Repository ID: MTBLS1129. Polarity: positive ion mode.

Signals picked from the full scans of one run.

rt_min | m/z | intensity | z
2.71 | 758.974 | 6.4e3 | -
2.71 | 759.170 | 5.0e3 | -
2.71 | 328.900 | 3.7e3 | -
2.71 | 948.456 | 3.6e3 | -
2.71 | 656.291 | 3.2e3 | 2
2.71 | 526.291 | 2.7e3 | -
2.71 | 948.207 | 2.7e3 | 2
2.71 | 526.541 | 2.4e3 | -
2.72 | 505.253 | 2.2e3 | -
2.72 | 583.700 | 5.2e3 | -
2.72 | 486.754 | 4.1e3 | -
2.72 | 274.965 | 3.6e3 | -
2.72 | 583.499 | 3.4e3 | -
2.72 | 822.432 | 3.4e3 | 1
2.72 | 573.306 | 3.2e3 | 2
2.72 | 584.100 | 2.9e3 | -
2.72 | 486.417 | 2.8e3 | -
2.72 | 729.116 | 2.3e3 | 2
2.73 | 457.786 | 5.8e3 | -
2.73 | 729.375 | 2.5e3 | -
2.73 | 640.330 | 2.3e3 | 1
2.73 | 457.262 | 2.1e3 | 3
2.73 | 257.979 | 9.0e3 | -
2.73 | 737.389 | 8.7e3 | 2
2.73 | 504.583 | 5.1e3 | 3
2.73 | 578.804 | 3.7e3 | 2
2.73 | 320.724 | 3.7e3 | 2
2.73 | 553.294 | 3.3e3 | -
2.73 | 450.282 | 2.6e3 | -
2.73 | 195.963 | 2.5e3 | -
2.73 | 427.224 | 2.4e3 | 3
2.74 | 394.876 | 1.2e4 | 3
2.74 | 506.268 | 2.5e3 | -
2.74 | 461.265 | 2.4e3 | -
2.74 | 407.523 | 2.3e3 | -
2.74 | 466.269 | 2.2e3 | -
2.74 | 591.808 | 6.4e3 | 2
2.74 | 670.842 | 4.3e3 | 2
2.74 | 622.798 | 3.6e3 | -
2.74 | 339.695 | 2.5e3 | 2
2.74 | 701.338 | 2.1e3 | -
2.75 | 447.566 | 1.1e4 | 3
2.75 | 400.584 | 4.9e3 | 3
2.75 | 460.212 | 3.0e3 | 3
2.75 | 461.507 | 2.2e3 | -
2.75 | 415.254 | 4.8e3 | -
2.75 | 592.648 | 4.3e3 | 3
2.75 | 218.974 | 2.9e3 | -
2.75 | 548.291 | 2.8e3 | -
2.75 | 588.272 | 2.6e3 | -
2.75 | 258.133 | 2.5e3 | -
2.75 | 445.906 | 2.2e3 | 3
2.76 | 300.198 | 7.5e3 | -
2.76 | 514.802 | 3.9e3 | 2
2.76 | 360.237 | 3.8e3 | -
2.76 | 582.649 | 3.0e3 | -
2.76 | 145.005 | 2.8e3 | -
2.76 | 465.249 | 2.2e3 | 2
2.76 | 263.138 | 1.2e4 | -
2.76 | 526.269 | 8.6e3 | -
2.76 | 343.539 | 7.5e3 | 3
2.76 | 510.601 | 2.6e3 | 3
2.76 | 688.775 | 2.1e3 | -
2.76 | 365.862 | 2.1e3 | -
2.77 | 525.666 | 1.3e4 | 1
2.77 | 526.067 | 1.3e4 | -
2.77 | 657.082 | 1.2e4 | 2
2.77 | 239.969 | 8.6e3 | -
2.77 | 656.830 | 8.3e3 | 2
2.77 | 507.935 | 8.3e3 | 3
2.77 | 501.278 | 5.9e3 | 3
2.77 | 526.467 | 3.8e3 | -
2.77 | 875.432 | 2.6e3 | 3
2.77 | 413.681 | 2.5e3 | 2
2.77 | 666.567 | 2.2e3 | -
2.78 | 416.201 | 9.3e3 | 2
2.78 | 582.527 | 7.5e3 | -
2.78 | 582.727 | 6.9e3 | -
2.78 | 381.205 | 5.3e3 | 2
2.78 | 727.904 | 5.0e3 | 2
2.78 | 536.787 | 4.6e3 | -
2.78 | 596.648 | 4.4e3 | 3
2.78 | 381.459 | 3.8e3 | -
2.78 | 727.651 | 3.7e3 | 2
2.78 | 680.359 | 3.7e3 | -
2.78 | 597.308 | 2.4e3 | -
2.78 | 258.130 | 2.3e3 | -
2.78 | 788.415 | 2.2e3 | -
2.78 | 583.125 | 2.2e3 | -
2.78 | 544.628 | 1.3e4 | 3
2.78 | 793.444 | 6.6e3 | 1
2.78 | 582.324 | 5.2e3 | -
2.78 | 582.926 | 4.2e3 | -
2.78 | 816.434 | 4.0e3 | 2
2.78 | 277.802 | 4.0e3 | -
2.78 | 356.686 | 2.9e3 | -
2.78 | 537.037 | 2.3e3 | -
2.78 | 557.274 | 2.2e3 | 3
2.79 | 663.883 | 1.3e4 | 2
2.79 | 632.787 | 4.6e3 | -
2.79 | 882.566 | 3.4e3 | 1
2.79 | 657.831 | 3.2e3 | -
2.79 | 434.843 | 2.4e3 | 3
2.79 | 626.306 | 2.1e3 | -
2.79 | 455.575 | 5.4e3 | 3
2.79 | 420.762 | 5.0e3 | 2
2.79 | 441.786 | 3.7e3 | 2
2.79 | 633.297 | 2.7e3 | -
2.79 | 682.862 | 2.4e3 | -
2.79 | 245.914 | 2.4e3 | -
2.80 | 501.286 | 5.1e3 | 1
2.80 | 147.038 | 2.2e3 | -
2.80 | 694.354 | 2.1e3 | -
2.80 | 589.780 | 3.6e3 | 2
2.80 | 173.930 | 2.9e3 | -
2.81 | 447.597 | 1.1e4 | 3
2.81 | 422.733 | 9.7e3 | 2
2.81 | 670.892 | 5.9e3 | 2
2.81 | 250.605 | 4.9e3 | -
2.81 | 590.034 | 3.4e3 | 2
2.81 | 592.281 | 2.7e3 | 2
2.81 | 530.754 | 2.1e3 | -
2.81 | 444.262 | 2.1e3 | -
2.81 | 613.670 | 4.6e3 | 3
2.81 | 271.920 | 3.1e3 | -
2.81 | 460.244 | 2.2e3 | -
2.82 | 239.966 | 9.0e3 | -
2.82 | 154.004 | 2.5e3 | -
2.82 | 578.307 | 7.3e3 | 3
2.82 | 279.096 | 5.9e3 | -
2.82 | 433.980 | 3.9e3 | 2
2.82 | 434.233 | 3.3e3 | -
2.82 | 772.419 | 2.4e3 | -
2.83 | 521.780 | 2.5e3 | -
2.83 | 476.305 | 1.4e4 | 1
2.83 | 481.261 | 7.8e3 | -
2.83 | 446.730 | 4.1e3 | 2
2.83 | 690.356 | 2.9e3 | 1
2.83 | 459.274 | 2.3e3 | -
2.83 | 351.231 | 2.3e3 | -
2.84 | 498.944 | 7.5e3 | 3
2.84 | 576.624 | 4.8e3 | 3
2.84 | 126.989 | 4.0e3 | -
2.84 | 596.316 | 3.8e3 | 2
2.84 | 471.938 | 3.5e3 | 3
2.84 | 549.560 | 3.0e3 | 2
2.84 | 271.916 | 2.8e3 | -
2.84 | 602.313 | 2.3e3 | -
2.84 | 511.591 | 2.3e3 | -
2.84 | 169.046 | 6.9e3 | -
2.84 | 747.914 | 3.7e3 | 2
2.84 | 220.026 | 3.0e3 | -
2.84 | 186.036 | 2.9e3 | -
2.84 | 549.818 | 2.7e3 | 2
2.85 | 564.336 | 2.3e3 | 2
2.85 | 536.788 | 2.3e3 | -
2.85 | 147.034 | 2.5e3 | -
2.85 | 675.573 | 2.2e3 | -
2.86 | 126.993 | 3.4e3 | -
2.86 | 625.817 | 3.1e3 | -
2.86 | 454.245 | 2.2e3 | 3
2.86 | 502.320 | 3.8e3 | -
2.86 | 498.236 | 3.8e3 | -
2.86 | 565.604 | 2.6e3 | -
2.86 | 601.319 | 2.1e3 | 2
2.87 | 565.312 | 1.4e4 | 2
2.87 | 500.194 | 6.3e3 | 2
2.87 | 961.428 | 5.3e3 | 1
2.87 | 481.220 | 4.7e3 | 2
2.87 | 333.798 | 3.9e3 | 3
2.87 | 389.862 | 2.5e3 | 3
2.87 | 584.286 | 2.1e3 | 2
2.87 | 785.397 | 1.3e4 | 2
2.87 | 469.752 | 1.2e4 | -
2.87 | 469.500 | 1.1e4 | 2
2.87 | 625.665 | 7.0e3 | 3
2.87 | 501.603 | 5.8e3 | 3
2.87 | 470.252 | 3.3e3 | -
2.87 | 751.899 | 2.7e3 | 2
2.87 | 777.861 | 2.5e3 | 2
2.88 | 360.189 | 1.3e4 | 3
2.88 | 539.778 | 1.2e4 | 2
2.88 | 393.954 | 1.1e4 | -
2.88 | 402.689 | 8.5e3 | 2
2.88 | 536.583 | 7.9e3 | 3
2.88 | 474.910 | 7.5e3 | 3
2.88 | 402.938 | 7.3e3 | -
2.88 | 531.792 | 6.8e3 | 2
2.88 | 886.521 | 4.2e3 | 1
2.88 | 804.368 | 3.8e3 | 2
2.88 | 549.232 | 3.0e3 | -
2.88 | 566.035 | 2.4e3 | -
2.88 | 531.253 | 2.2e3 | 3
2.88 | 547.318 | 2.2e3 | 3
2.88 | 431.246 | 2.1e3 | -
2.89 | 540.277 | 7.0e3 | -
2.89 | 558.749 | 3.4e3 | 2
2.89 | 550.762 | 3.3e3 | -
2.89 | 521.037 | 3.0e3 | -
2.89 | 566.326 | 2.8e3 | 2
2.89 | 452.276 | 2.4e3 | -
2.89 | 843.431 | 2.9e3 | 2
2.89 | 431.710 | 2.4e3 | 2
2.89 | 580.832 | 2.4e3 | -
2.90 | 416.249 | 1.2e4 | 2
2.90 | 575.274 | 3.0e3 | 3
2.90 | 220.023 | 2.8e3 | -
2.90 | 513.599 | 3.6e3 | 3
2.90 | 271.916 | 3.0e3 | -
2.90 | 769.890 | 2.6e3 | -
2.90 | 245.914 | 2.5e3 | -
2.90 | 770.402 | 2.1e3 | -
2.91 | 520.332 | 8.8e3 | -
2.91 | 525.285 | 4.7e3 | -
2.91 | 445.256 | 3.3e3 | -
2.91 | 445.006 | 2.6e3 | 2
2.91 | 583.545 | 3.9e3 | 2
2.91 | 553.324 | 2.8e3 | 2
2.91 | 438.584 | 2.4e3 | 3
2.91 | 258.130 | 2.4e3 | -
2.91 | 777.724 | 2.1e3 | 3
2.92 | 423.258 | 8.0e3 | 2
2.92 | 643.556 | 5.5e3 | -
2.92 | 643.754 | 4.2e3 | -
2.92 | 804.188 | 3.5e3 | 2
2.92 | 643.955 | 2.6e3 | -
2.92 | 803.937 | 2.2e3 | 2
2.92 | 750.870 | 2.2e3 | 2
2.92 | 612.511 | 2.1e3 | -
2.93 | 583.797 | 1.2e4 | 2
2.93 | 239.969 | 9.4e3 | -
2.93 | 591.788 | 6.8e3 | 2
2.93 | 394.861 | 6.5e3 | 3
2.93 | 168.023 | 3.0e3 | -
2.93 | 643.351 | 2.5e3 | 1
2.93 | 195.961 | 2.4e3 | -
2.93 | 304.210 | 9.9e3 | 1
2.93 | 583.292 | 7.4e3 | -
2.93 | 408.739 | 3.2e3 | 2
2.93 | 602.772 | 3.2e3 | -
2.93 | 594.284 | 2.2e3 | 2
2.93 | 602.269 | 2.2e3 | -
2.94 | 389.197 | 9.0e3 | 3
2.94 | 575.308 | 5.1e3 | 2
2.94 | 661.321 | 2.7e3 | 2
2.94 | 256.954 | 2.9e3 | -
2.94 | 492.290 | 2.9e3 | 2
2.95 | 400.241 | 1.4e4 | 3
2.95 | 610.841 | 9.6e3 | 2
2.95 | 514.804 | 5.7e3 | 2
2.95 | 621.836 | 3.2e3 | 2
2.95 | 441.269 | 2.8e3 | -
2.95 | 412.875 | 1.2e4 | 3
2.95 | 257.975 | 8.0e3 | -
2.95 | 618.816 | 7.6e3 | 2
2.95 | 433.967 | 3.9e3 | 2
2.95 | 629.809 | 2.5e3 | -
2.95 | 671.809 | 2.3e3 | 2
2.95 | 624.872 | 2.1e3 | 2
2.96 | 448.209 | 6.0e3 | 3
2.96 | 434.217 | 3.3e3 | -
2.96 | 499.893 | 2.6e3 | 3
2.96 | 417.252 | 2.4e3 | -
2.96 | 375.171 | 2.3e3 | -
2.96 | 535.708 | 2.3e3 | -
2.96 | 393.869 | 2.2e3 | 3
2.96 | 145.008 | 2.5e3 | -
2.96 | 258.133 | 2.4e3 | -
2.97 | 588.342 | 5.4e3 | 3
2.97 | 441.509 | 5.1e3 | 2
2.97 | 676.877 | 2.7e3 | -
2.97 | 244.216 | 2.3e3 | -
2.97 | 607.345 | 1.2e4 | 1
2.97 | 564.359 | 6.9e3 | -
2.97 | 417.552 | 3.3e3 | 3
2.97 | 569.309 | 2.8e3 | -
2.98 | 249.918 | 2.2e3 | -
2.98 | 515.941 | 7.5e3 | 3
2.98 | 458.591 | 3.2e3 | 3
2.98 | 687.379 | 2.9e3 | 2
2.98 | 773.405 | 2.6e3 | 2
2.98 | 276.126 | 2.6e3 | -
2.99 | 459.981 | 9.3e3 | -
2.99 | 468.966 | 5.9e3 | -
2.99 | 441.294 | 5.5e3 | -
2.99 | 624.619 | 4.3e3 | 3
2.99 | 917.445 | 3.8e3 | 2
2.99 | 498.259 | 2.8e3 | 2
2.99 | 302.925 | 2.2e3 | -
3.00 | 437.252 | 1.0e4 | 2
3.00 | 469.215 | 3.0e3 | -
3.00 | 523.930 | 2.3e3 | -
3.00 | 664.664 | 7.4e3 | 3
3.00 | 436.752 | 4.6e3 | -
3.00 | 183.185 | 2.3e3 | -
3.01 | 535.833 | 3.3e3 | 2
3.01 | 438.240 | 3.1e3 | -
3.01 | 258.133 | 2.4e3 | -
3.01 | 239.969 | 9.0e3 | -
3.01 | 651.324 | 2.8e3 | 2
3.02 | 188.920 | 1.1e4 | -
3.02 | 151.035 | 7.4e3 | -
3.02 | 280.098 | 7.0e3 | -
3.02 | 88.022 | 7.0e3 | -
3.02 | 100.112 | 5.2e3 | -
3.02 | 539.278 | 4.2e3 | -
3.02 | 334.850 | 2.3e3 | -
3.02 | 257.975 | 8.6e3 | -
3.02 | 167.549 | 3.4e3 | -
3.02 | 266.214 | 3.1e3 | -
3.03 | 513.801 | 4.1e3 | 2
3.03 | 765.383 | 2.7e3 | 2
3.03 | 472.771 | 5.4e3 | 2
3.03 | 608.384 | 5.3e3 | 1
3.03 | 562.630 | 3.7e3 | 3
3.03 | 783.852 | 3.2e3 | -
3.03 | 425.452 | 2.1e3 | -
3.04 | 547.773 | 5.1e3 | 2
3.04 | 830.417 | 5.0e3 | 2
3.04 | 566.599 | 3.4e3 | 3
3.04 | 425.200 | 2.5e3 | -
3.04 | 245.914 | 2.3e3 | -
3.04 | 302.926 | 2.2e3 | -
3.04 | 407.918 | 4.0e3 | 3
3.04 | 236.999 | 3.1e3 | -
3.04 | 258.130 | 2.3e3 | -
3.05 | 930.436 | 2.9e3 | -
3.05 | 930.576 | 2.6e3 | -
3.05 | 588.341 | 2.4e3 | -
3.05 | 646.847 | 3.7e3 | 2
3.05 | 930.149 | 3.5e3 | -
3.05 | 930.293 | 3.4e3 | -
3.05 | 236.070 | 2.4e3 | -
3.05 | 930.007 | 2.2e3 | -
3.05 | 376.739 | 2.2e3 | -
3.06 | 643.317 | 5.4e3 | 3
3.06 | 215.092 | 4.3e3 | -
3.06 | 520.268 | 3.0e3 | 3
3.06 | 526.808 | 2.7e3 | 2
3.06 | 633.569 | 2.7e3 | 2
3.06 | 527.053 | 2.4e3 | -
3.07 | 633.821 | 3.5e3 | 2
3.07 | 593.324 | 2.3e3 | 2
3.08 | 588.867 | 7.0e3 | 2
3.08 | 817.936 | 4.6e3 | 2
3.08 | 558.614 | 4.3e3 | -
3.08 | 627.639 | 2.4e3 | 3
3.08 | 443.772 | 5.8e3 | 2
3.08 | 481.235 | 4.0e3 | 3
3.08 | 558.607 | 3.6e3 | 3
3.08 | 258.130 | 2.5e3 | -
3.08 | 600.834 | 2.4e3 | -
3.08 | 609.813 | 2.2e3 | -
3.09 | 118.122 | 6.3e3 | -
3.09 | 652.409 | 3.5e3 | -
3.09 | 834.976 | 2.9e3 | 2
3.09 | 220.023 | 2.8e3 | -
3.09 | 556.989 | 1.0e4 | 3
3.09 | 541.787 | 8.4e3 | 2
3.09 | 591.305 | 2.6e3 | -
3.09 | 736.870 | 2.3e3 | -
3.09 | 569.637 | 2.3e3 | -
3.10 | 558.327 | 7.7e3 | 2
3.10 | 326.067 | 2.8e3 | -
3.10 | 442.756 | 2.8e3 | 2
3.10 | 539.299 | 2.7e3 | 3
3.11 | 638.332 | 3.5e3 | 2
3.11 | 651.323 | 1.0e4 | 3
3.11 | 241.999 | 2.3e3 | -
3.12 | 598.974 | 4.1e3 | 3
3.12 | 663.973 | 2.5e3 | 3
3.12 | 680.362 | 2.9e3 | -
3.12 | 668.134 | 2.9e3 | -
3.12 | 451.222 | 2.6e3 | -
3.12 | 258.133 | 2.4e3 | -
3.13 | 556.324 | 8.0e3 | 3
3.13 | 489.735 | 6.8e3 | 2
3.13 | 489.324 | 6.6e3 | -
3.13 | 675.630 | 6.1e3 | 3
3.13 | 326.827 | 5.0e3 | 3
3.13 | 935.701 | 3.6e3 | 1
3.13 | 940.512 | 3.3e3 | -
3.13 | 935.992 | 7.9e3 | -
3.13 | 936.128 | 7.3e3 | -
3.13 | 936.273 | 6.9e3 | -
3.13 | 936.418 | 6.1e3 | -
3.13 | 935.842 | 5.2e3 | 1
3.13 | 637.872 | 4.6e3 | 2
3.13 | 655.886 | 4.1e3 | 2
3.13 | 675.353 | 3.3e3 | -
3.13 | 912.498 | 2.9e3 | 1
3.14 | 936.138 | 7.4e3 | -
3.14 | 936.560 | 4.1e3 | -
3.14 | 475.730 | 2.9e3 | 2
3.14 | 819.247 | 2.2e3 | -
3.14 | 272.933 | 9.8e3 | -
3.14 | 692.869 | 2.5e3 | -
3.14 | 696.437 | 2.3e3 | -
3.14 | 848.959 | 2.3e3 | 2
3.15 | 784.592 | 2.6e3 | -
